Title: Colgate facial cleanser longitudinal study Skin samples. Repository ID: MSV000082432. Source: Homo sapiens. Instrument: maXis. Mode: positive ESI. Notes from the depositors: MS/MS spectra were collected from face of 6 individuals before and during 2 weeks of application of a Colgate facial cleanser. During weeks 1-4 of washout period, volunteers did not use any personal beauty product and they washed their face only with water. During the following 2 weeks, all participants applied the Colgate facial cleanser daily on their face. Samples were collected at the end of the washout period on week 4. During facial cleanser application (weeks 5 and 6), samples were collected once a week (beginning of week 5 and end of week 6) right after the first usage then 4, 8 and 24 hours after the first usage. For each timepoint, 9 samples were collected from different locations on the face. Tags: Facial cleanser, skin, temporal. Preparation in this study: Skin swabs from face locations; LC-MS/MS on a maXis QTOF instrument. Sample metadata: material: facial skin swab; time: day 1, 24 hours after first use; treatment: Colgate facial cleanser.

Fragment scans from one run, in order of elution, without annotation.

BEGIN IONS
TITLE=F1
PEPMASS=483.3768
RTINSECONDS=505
483.3712 100
211.1330 98
193.1219 42
481.3583 37
175.1128 30
179.1107 19
207.1332 15
153.1276 14
125.0944 14
337.2718 13
480.3498 13
297.2962 13
133.0996 12
469.4022 11
157.0813 11
302.2844 11
149.1309 11
151.1106 10
91.0489 10
447.3687 9
215.1743 9
299.1609 9
480.3876 9
173.0932 8
237.1496 8
310.1063 7
169.0204 7
463.4366 6
END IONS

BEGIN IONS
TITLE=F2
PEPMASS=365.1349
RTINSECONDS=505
365.1319 100
145.0994 11
166.0764 11
170.1053 9
123.0827 8
363.2874 8
325.3267 8
363.2535 7
317.2129 7
309.1279 6
289.2147 4
363.2066 4
END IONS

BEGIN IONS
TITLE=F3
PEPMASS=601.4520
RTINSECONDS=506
273.1876 100
583.4371 78
601.4454 43
584.4365 28
311.2547 27
299.1997 21
599.4290 20
274.1834 19
303.1902 16
109.1026 15
245.1857 12
585.4410 12
411.3640 11
213.0711 10
145.1027 10
191.1831 10
291.1640 10
199.1293 10
218.2044 9
95.0867 8
126.0918 8
133.0949 8
562.5269 8
340.3017 8
252.1770 8
211.1463 8
283.1647 8
559.3915 8
END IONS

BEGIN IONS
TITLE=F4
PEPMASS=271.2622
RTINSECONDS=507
271.2592 100
243.2295 92
244.2310 20
261.2383 10
109.1029 7
135.1138 6
207.2097 6
245.2284 5
234.1461 5
97.0601 4
101.0570 4
175.1059 4
209.1857 4
205.1989 4
225.2146 4
223.2042 4
153.1258 3
241.2193 3
253.1809 3
201.1798 3
254.2415 3
191.1757 3
139.1102 2
245.9265 2
111.0794 2
END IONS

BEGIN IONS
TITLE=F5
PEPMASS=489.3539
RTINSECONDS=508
489.3511 100
233.1127 56
235.1302 34
238.1735 11
154.1361 8
241.1160 8
313.2762 8
189.0802 6
193.1210 6
232.0688 6
236.1321 6
248.1290 6
263.1658 6
487.4230 6
473.3217 6
288.1657 5
358.2781 5
161.1011 4
315.2867 4
479.2710 4
487.3465 4
377.2693 3
486.3258 3
409.3213 3
234.1082 2
478.6685 2
105.0815 1
END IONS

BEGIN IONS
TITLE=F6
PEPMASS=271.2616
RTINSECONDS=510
243.2292 100
271.2601 98
121.0987 15
261.2375 14
244.2336 12
117.0925 12
153.0934 11
95.0827 8
188.1110 8
229.1907 7
158.1528 7
198.0856 7
269.2621 7
209.1111 5
END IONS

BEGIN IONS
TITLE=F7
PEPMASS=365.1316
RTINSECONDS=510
365.1320 100
329.2074 11
97.1005 9
199.1127 9
299.1982 8
153.1249 8
219.1380 8
95.0922 8
349.2009 3
END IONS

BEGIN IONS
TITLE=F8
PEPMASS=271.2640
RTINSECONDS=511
243.2308 100
244.2344 45
261.2404 35
213.1087 16
229.2126 13
225.2226 13
89.0573 12
254.2123 12
185.1065 10
97.0610 10
115.0752 8
182.1636 8
109.1050 7
167.1457 7
240.2248 3
END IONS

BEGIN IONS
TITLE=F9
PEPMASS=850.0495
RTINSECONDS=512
808.0076 100
850.0372 24
809.0100 20
847.5743 14
675.9744 13
177.1237 11
563.9760 9
319.9334 9
431.9590 8
695.9894 8
233.1800 8
175.9924 7
236.9530 7
810.0028 7
847.6238 7
289.1653 6
846.5821 6
583.9697 6
175.0943 6
248.9169 6
182.1302 5
535.3021 5
555.3682 5
813.6118 5
566.3952 5
317.9363 5
533.3792 5
391.9597 4
END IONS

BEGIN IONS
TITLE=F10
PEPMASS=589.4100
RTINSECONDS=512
589.4099 100
273.1924 19
587.3929 18
333.1679 18
587.4318 16
246.1532 16
335.1882 12
191.1851 11
347.2332 11
323.2183 11
377.2976 11
399.3546 11
571.4062 11
299.2613 10
427.3574 10
336.2369 10
570.5496 10
387.2655 10
257.2131 10
215.1654 9
112.1193 9
123.0763 9
245.2258 9
571.2244 9
380.3124 9
159.0864 9
508.4142 9
165.0868 9
END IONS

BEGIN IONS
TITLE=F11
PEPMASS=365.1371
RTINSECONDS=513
363.2489 100
363.2104 80
125.0563 69
239.2308 68
259.2494 51
306.2794 50
319.3124 45
363.1405 43
207.2102 43
185.0823 34
265.2484 31
292.2284 31
345.2383 31
363.3241 24
115.0791 23
311.2682 18
END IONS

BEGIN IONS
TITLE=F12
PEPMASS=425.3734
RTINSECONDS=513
425.3730 100
95.0870 47
203.1817 37
163.1469 34
423.3260 32
205.1944 31
407.3563 31
165.0694 28
105.0687 24
111.1227 22
270.2354 20
281.2207 17
124.1221 16
119.0844 16
161.1319 16
231.2069 15
87.0457 14
215.1376 14
389.3451 14
255.2055 14
259.2333 14
325.3254 13
423.2444 13
187.1478 13
233.1875 13
396.1628 12
305.2050 10
331.2863 10
END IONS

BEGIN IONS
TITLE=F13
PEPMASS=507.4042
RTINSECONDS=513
505.3806 100
209.1153 67
167.1080 34
224.1263 34
177.0945 33
476.3832 30
505.3353 30
504.3423 30
225.1082 29
175.1234 27
249.1229 27
504.2904 25
223.1397 24
217.1899 24
195.1254 24
221.1878 23
223.0980 23
290.1804 23
352.2559 23
93.0685 23
373.2052 22
290.1378 20
299.2637 20
311.2605 20
369.3004 19
369.3453 19
173.1419 19
314.2589 18
END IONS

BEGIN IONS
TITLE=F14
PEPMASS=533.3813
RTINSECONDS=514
533.3760 100
531.3757 11
531.4682 5
223.1302 4
268.2631 4
129.0921 4
516.4771 4
105.0734 4
278.2478 3
186.1461 3
472.3450 3
277.1776 3
297.2770 3
331.1938 3
109.0636 3
127.0780 3
401.2536 3
499.4221 3
191.1036 3
259.1756 3
181.0384 3
252.1580 3
205.1942 3
279.1839 3
227.1639 2
324.2878 2
165.1173 2
253.2731 2
END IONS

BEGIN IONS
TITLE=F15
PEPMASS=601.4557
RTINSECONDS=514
601.4587 100
271.1733 15
345.2038 11
265.1801 7
313.2728 6
584.4387 5
127.0727 5
585.4497 5
411.3575 5
599.4604 5
229.0017 5
253.1349 5
413.3706 5
331.1867 5
237.1489 4
89.0598 4
587.4252 4
135.1131 4
234.1699 4
527.3987 4
278.1432 4
192.1128 3
581.4890 3
583.4564 3
149.1365 3
414.2722 3
301.1754 3
131.0832 3
END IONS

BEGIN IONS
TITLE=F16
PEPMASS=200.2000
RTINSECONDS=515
200.1985 100
183.1433 14
93.2346 4
END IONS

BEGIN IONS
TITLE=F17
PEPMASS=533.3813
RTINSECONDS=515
533.3765 100
164.1105 8
280.2581 8
531.3841 8
175.1102 7
249.1206 6
341.3535 5
87.0424 5
107.0842 5
137.1312 5
245.1530 5
117.0949 4
263.1667 4
343.3135 4
97.0638 4
199.1412 4
353.3289 4
177.1573 4
217.1351 4
499.3328 4
531.3289 4
95.0874 3
264.1633 3
297.2461 3
175.1399 3
149.0278 3
227.1567 3
277.1794 3
END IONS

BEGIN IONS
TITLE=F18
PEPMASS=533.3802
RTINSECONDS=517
533.3812 100
531.3711 4
181.1228 3
249.1114 3
198.1534 3
288.2823 3
130.1629 3
251.1237 3
512.4022 2
207.1047 2
299.2659 2
516.4501 2
512.4296 2
530.4058 2
241.2146 2
164.0768 2
177.1321 2
279.1861 2
247.1322 2
278.1811 2
298.2797 2
125.1369 2
251.1922 2
275.1262 2
280.2594 2
282.2804 2
259.1696 2
434.2603 2
END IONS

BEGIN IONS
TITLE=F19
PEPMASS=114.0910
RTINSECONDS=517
114.0896 100
113.0742 15
114.0262 12
END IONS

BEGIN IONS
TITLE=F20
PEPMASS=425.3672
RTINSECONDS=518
425.3650 100
409.3444 10
135.1178 8
96.0873 8
324.3193 8
95.0487 8
115.0773 8
380.3325 7
387.2406 7
147.1127 7
95.0866 7
217.2090 7
287.1380 6
123.1123 6
201.1716 6
99.0474 6
249.2578 6
423.2040 6
111.0598 5
187.1488 5
387.3195 5
357.3124 5
215.1432 5
299.2388 4
259.1645 4
407.3554 4
225.2269 4
364.2568 4
END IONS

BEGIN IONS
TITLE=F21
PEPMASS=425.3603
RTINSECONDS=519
425.3665 100
423.3577 12
203.1805 12
283.1827 10
407.3539 10
85.1040 9
258.2311 9
251.1768 9
192.9765 8
97.0297 8
205.1982 8
255.2143 8
167.0953 8
369.3348 8
167.1425 8
115.0750 7
135.1110 7
141.0938 7
201.1672 7
281.2151 7
200.1417 6
244.2338 6
273.2147 6
97.0630 6
304.2023 6
226.2207 5
283.2598 5
299.2761 5
END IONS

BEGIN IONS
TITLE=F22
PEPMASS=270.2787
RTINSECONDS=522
270.2758 100
251.1216 11
247.2332 9
268.2444 8
END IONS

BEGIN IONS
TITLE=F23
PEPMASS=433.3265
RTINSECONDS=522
433.3248 100
413.3729 40
98.9833 32
191.1123 27
361.1942 27
416.2449 24
240.1570 22
178.9883 19
231.1742 18
247.0116 17
189.0873 17
393.3116 15
179.1041 15
395.3625 12
415.3688 11
431.3490 10
387.3243 9
414.3741 5
END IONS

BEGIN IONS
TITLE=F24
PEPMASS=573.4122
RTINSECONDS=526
573.4058 100
317.1677 86
319.1696 19
318.1769 7
135.0801 7
209.0758 7
170.0915 7
571.4293 6
295.3047 6
271.1708 6
108.0878 5
270.2643 5
545.3583 5
247.1220 5
260.1759 5
570.4088 5
261.2196 5
281.2428 5
470.3115 4
195.1362 4
277.1301 4
291.1878 4
161.1272 4
307.1834 4
297.2508 4
188.0944 4
536.4532 4
275.1866 4
END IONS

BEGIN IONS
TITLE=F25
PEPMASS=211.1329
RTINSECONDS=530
211.1357 100
193.1255 84
111.0780 34
163.1120 33
175.1171 31
83.0869 30
99.0410 29
133.0978 23
151.1087 22
135.1156 21
113.0709 17
133.1368 5
END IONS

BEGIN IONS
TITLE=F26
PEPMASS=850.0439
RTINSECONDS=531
808.0040 100
850.0477 30
809.0087 18
675.9841 10
563.9692 5
655.9706 5
451.9529 3
543.9613 3
245.9342 3
564.9715 2
431.9428 2
635.9615 2
227.9255 2
END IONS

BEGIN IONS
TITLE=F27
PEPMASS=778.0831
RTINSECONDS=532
694.0025 100
778.0767 28
736.0344 17
736.0560 16
409.9537 12
694.9895 12
117.0933 11
125.0985 11
449.9518 11
737.0322 10
115.0751 10
171.1019 9
101.0566 9
372.9977 8
165.0924 8
338.2850 8
429.2929 8
307.1145 7
292.2253 7
225.9287 7
295.9252 7
337.9272 7
138.1033 6
358.9373 6
207.0985 6
237.1441 6
345.9814 6
561.9649 6
END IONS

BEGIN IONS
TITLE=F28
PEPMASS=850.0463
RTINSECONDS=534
808.0020 100
850.0506 32
675.9805 16
809.0044 16
810.0109 5
563.9622 3
655.9644 3
695.9922 3
676.9849 3
248.9194 3
543.9647 2
236.9605 2
523.9495 2
283.2611 2
319.9341 2
583.9633 2
359.9503 2
END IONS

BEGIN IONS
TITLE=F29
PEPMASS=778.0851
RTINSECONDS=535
693.9891 100
778.0859 40
694.9866 30
736.0209 30
775.5898 18
117.0909 17
581.9722 12
775.5239 12
175.1283 11
327.9836 11
273.2380 10
183.1042 9
180.9778 9
239.1575 8
87.0460 8
360.9273 8
429.2804 8
186.1150 7
245.9332 7
418.7999 7
245.1996 7
223.9350 7
551.3447 7
774.5777 7
385.2567 7
542.9484 7
167.1381 7
449.9679 7
END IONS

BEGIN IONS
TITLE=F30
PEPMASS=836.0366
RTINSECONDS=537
836.0279 100
227.2000 31
255.2296 28
180.1509 24
365.1879 24
283.2673 23
808.0172 22
244.2149 22
265.2015 21
833.5803 21
139.1218 20
173.1633 20
109.0656 20
175.1296 19
295.2764 19
101.0630 18
431.9634 17
165.0947 17
231.1999 16
241.2159 16
258.1911 16
342.2784 16
177.0006 15
228.2036 15
409.3290 15
343.3254 14
414.1724 14
494.0362 14
END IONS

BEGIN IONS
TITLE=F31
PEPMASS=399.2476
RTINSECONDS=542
199.0718 100
299.1591 64
223.1066 26
354.2963 26
137.0988 23
352.2347 22
101.0598 21
287.2745 21
336.2685 21
343.2671 19
379.2745 14
380.2231 13
321.2453 12
321.3167 7
397.3716 6
END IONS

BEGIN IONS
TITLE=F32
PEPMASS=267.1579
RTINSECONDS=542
267.1558 100
207.1692 46
189.0885 43
121.0993 42
191.1043 40
224.1526 36
265.2097 28
99.0805 28
221.0986 26
249.1357 26
191.0463 24
251.1777 24
116.9877 12
END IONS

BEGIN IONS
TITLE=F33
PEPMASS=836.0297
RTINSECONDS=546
836.0215 100
175.1339 71
233.1759 68
117.0915 61
807.9879 49
205.1222 22
310.2262 20
430.2902 20
157.1207 19
267.1576 19
170.0780 19
203.1389 19
459.2438 19
99.0770 18
115.0690 18
291.2210 18
517.2849 17
115.1140 17
244.1620 17
118.0940 17
177.1369 17
228.9007 17
543.9459 17
833.6160 17
191.1274 17
429.3082 17
123.0747 16
491.3907 16
END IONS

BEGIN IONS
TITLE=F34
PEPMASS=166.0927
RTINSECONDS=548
166.0966 100
124.0880 21
84.0573 13
157.8507 8
END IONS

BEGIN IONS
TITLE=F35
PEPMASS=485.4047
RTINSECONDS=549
271.1716 100
207.1755 20
125.0576 17
189.1653 16
305.1448 10
190.1671 10
133.1059 10
254.0818 9
483.3624 9
272.1855 8
291.1816 8
145.0806 8
223.1693 8
203.1299 8
253.1653 7
109.1000 7
386.2952 7
482.5007 7
188.9050 7
209.1541 6
97.0644 6
243.1486 6
467.3749 6
289.1810 6
451.3230 6
291.2338 6
355.2899 4
254.1088 4
END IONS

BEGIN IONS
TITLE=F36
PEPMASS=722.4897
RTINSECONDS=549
663.4539 100
664.4511 49
551.3261 48
607.3884 47
495.2678 43
439.2019 33
665.4624 25
383.1414 20
327.0760 17
496.2640 15
552.3297 14
608.3914 12
175.1398 12
384.1474 8
201.1242 7
362.2421 6
440.2141 6
133.0814 6
697.4925 5
647.4232 5
279.2124 5
553.3270 5
377.2292 5
685.4555 5
234.1054 4
115.0727 4
178.0875 4
538.3896 4
END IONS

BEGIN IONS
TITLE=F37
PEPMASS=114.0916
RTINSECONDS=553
114.0894 100
97.0638 23
END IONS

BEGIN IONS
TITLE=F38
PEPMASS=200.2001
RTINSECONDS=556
200.2018 100
199.0954 13
END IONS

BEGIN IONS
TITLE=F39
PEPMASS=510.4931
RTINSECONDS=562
264.2681 100
492.4768 52
493.4846 30
252.2705 15
149.0991 13
251.2552 13
165.0643 12
236.2401 11
283.2809 11
268.2625 10
177.1123 9
494.3867 9
187.1084 9
475.4782 9
370.3044 8
282.2825 8
165.0902 8
198.1581 8
265.2696 8
508.3498 8
463.4661 7
257.2083 7
270.2510 7
250.2569 6
492.3839 6
265.1354 6
496.4419 6
217.1806 6
END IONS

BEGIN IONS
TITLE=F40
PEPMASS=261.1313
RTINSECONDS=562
261.1277 100
257.9368 13
END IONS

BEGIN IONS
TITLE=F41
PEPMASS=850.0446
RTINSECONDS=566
807.9951 100
850.0453 40
809.0029 21
117.0874 9
563.9571 6
675.9964 6
655.9780 5
227.1965 5
175.1335 5
283.2603 4
693.9710 4
320.9195 4
233.1739 3
359.9472 3
451.9470 3
319.9341 3
847.5898 3
299.9279 3
281.2604 3
479.3369 3
249.9066 3
431.9449 2
401.9591 2
246.9170 2
676.9890 2
285.0294 2
846.6413 2
183.1068 2
END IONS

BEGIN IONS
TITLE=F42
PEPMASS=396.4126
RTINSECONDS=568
396.4142 100
151.1069 15
97.0980 14
144.1363 13
195.1032 13
121.0993 13
160.1163 13
133.0998 12
177.1610 11
219.2202 10
323.1717 10
388.1548 8
360.2325 8
153.0470 7
185.1340 6
END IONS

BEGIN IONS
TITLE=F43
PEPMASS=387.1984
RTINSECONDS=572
387.2030 100
385.2811 35
97.0678 25
99.0845 23
119.0831 21
327.1527 20
351.2998 18
89.0625 15
250.9910 15
163.1133 13
351.2588 13
171.0989 12
END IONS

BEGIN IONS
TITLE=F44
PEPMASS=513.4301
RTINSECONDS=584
271.1758 100
510.5137 35
272.1782 25
287.2502 24
305.2475 20
189.1676 19
469.3156 18
145.1002 18
123.1157 15
495.4451 15
233.1916 14
299.2014 14
116.0368 13
254.2532 13
310.3358 12
309.1311 12
234.1485 12
272.2770 11
300.1364 11
511.5262 10
233.1133 10
510.3975 10
135.1238 10
511.4196 10
259.2050 9
96.0893 9
273.1750 9
277.2140 9
END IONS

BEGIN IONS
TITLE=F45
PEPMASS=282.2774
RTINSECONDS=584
282.2758 100
137.0872 30
97.0635 28
236.1060 27
139.1536 24
88.0729 22
138.9713 19
265.2550 19
265.1414 17
264.1597 15
233.2260 15
167.1405 13
110.0892 8
END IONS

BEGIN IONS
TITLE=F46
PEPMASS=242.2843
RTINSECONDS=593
85.1046 100
191.0073 64
183.0833 27
END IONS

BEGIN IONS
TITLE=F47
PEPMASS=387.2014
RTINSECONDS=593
387.1994 100
385.2570 24
96.0791 24
340.1826 18
255.9807 18
216.1818 17
385.2971 16
184.0626 14
255.1609 12
321.8149 12
344.2105 8
195.1352 5
END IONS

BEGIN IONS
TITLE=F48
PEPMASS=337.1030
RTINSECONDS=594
337.1036 100
335.2234 10
335.1857 6
170.1548 6
183.0647 5
290.1453 5
335.1462 4
142.1363 2
END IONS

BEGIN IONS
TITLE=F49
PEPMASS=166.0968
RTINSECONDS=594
166.0993 100
124.0879 19
148.0861 16
124.1094 2
END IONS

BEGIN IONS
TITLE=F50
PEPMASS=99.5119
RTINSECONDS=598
97.0083 100
87.9980 26
94.9441 15
END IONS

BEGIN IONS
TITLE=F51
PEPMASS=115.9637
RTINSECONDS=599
115.9635 100
92.9470 4
END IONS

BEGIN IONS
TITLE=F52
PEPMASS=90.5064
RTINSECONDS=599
87.0037 100
88.0050 69
79.0187 37
84.9437 26
89.0010 25
END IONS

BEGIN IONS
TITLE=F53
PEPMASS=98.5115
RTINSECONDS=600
87.0033 100
97.0070 28
90.9510 27
82.9988 26
77.9987 23
96.0000 19
92.9500 17
END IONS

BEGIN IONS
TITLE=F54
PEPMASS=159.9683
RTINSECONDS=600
159.9681 100
97.9696 42
149.9853 37
115.9835 20
116.9705 16
117.9872 16
100.9290 14
131.9710 10
135.9497 9
146.9590 8
147.9600 8
113.9603 7
133.9561 6
END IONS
